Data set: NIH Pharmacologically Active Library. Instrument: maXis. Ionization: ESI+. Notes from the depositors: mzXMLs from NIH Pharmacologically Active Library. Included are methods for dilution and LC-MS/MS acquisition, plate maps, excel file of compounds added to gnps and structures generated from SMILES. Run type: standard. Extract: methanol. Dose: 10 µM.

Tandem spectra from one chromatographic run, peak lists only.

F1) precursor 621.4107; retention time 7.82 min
619.4494 69;
619.3890 100;
618.4529 82;
597.3757 81;
578.3624 81;
479.2906 71;
414.1295 84;
311.2958 61;
158.0835 61;
106.0373 85

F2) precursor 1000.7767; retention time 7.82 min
664.4507 46;
663.4446 57;
609.3735 32;
607.3906 70;
552.3361 51;
551.3234 69;
496.2654 47;
495.2676 100;
341.2657 51;
338.3409 31

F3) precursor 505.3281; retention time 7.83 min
503.3259 100;
467.3352 66;
464.2294 53;
398.8213 60;
356.2136 76;
287.1688 84;
265.1544 65;
254.1510 53;
225.1456 74;
193.1962 50

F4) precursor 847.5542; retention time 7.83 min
722.3668 37;
686.4497 100;
686.4159 39;
685.4382 86;
651.2662 42;
188.1262 41;
186.1157 45;
185.1835 42;
185.1134 81;
184.1114 38

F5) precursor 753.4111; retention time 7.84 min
712.3799 29;
711.3825 75;
710.3851 51;
709.3801 42;
695.3483 20;
687.4404 17;
686.4387 43;
685.4312 100;
607.3827 15;
94.0679 27

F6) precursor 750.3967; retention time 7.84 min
712.3788 23;
711.3768 36;
710.3829 45;
709.3741 100;
696.3486 14;
695.3479 14;
693.3458 16;
686.4409 15;
685.4350 60;
647.4176 23

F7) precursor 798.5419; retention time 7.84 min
795.5542 17;
685.4348 15;
495.2529 33;
389.2483 18;
327.0901 11;
221.1436 11;
137.1099 28;
136.1113 100;
134.0957 21;
122.0805 11

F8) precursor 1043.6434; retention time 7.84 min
720.3788 22;
693.9085 18;
693.4153 32;
692.9105 58;
692.4142 54;
691.9158 65;
691.4125 100;
685.4434 19;
648.4099 24;
647.4180 36

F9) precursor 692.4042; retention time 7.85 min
690.5148 100;
690.4783 46;
689.4445 73;
688.4586 74;
688.4225 54;
553.3226 39;
496.2888 68;
495.2661 76;
286.0264 40;
95.0526 44

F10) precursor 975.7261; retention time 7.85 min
975.7347 100;
769.5707 32;
685.4301 47;
664.4896 34;
553.3367 28;
496.2543 40;
313.2603 41;
313.2326 42;
312.1540 54;
309.1295 37

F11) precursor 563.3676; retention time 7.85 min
561.3910 96;
560.3536 94;
505.4246 87;
431.2002 100;
384.1445 98;
326.2376 87;
282.2921 83;
240.9648 98;
158.9655 94;
142.0647 83

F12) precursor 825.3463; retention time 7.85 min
823.5744 45;
687.4316 47;
686.4357 57;
685.4319 98;
551.3318 21;
496.8343 21;
164.1417 82;
163.1202 30;
162.1252 60;
161.1089 100
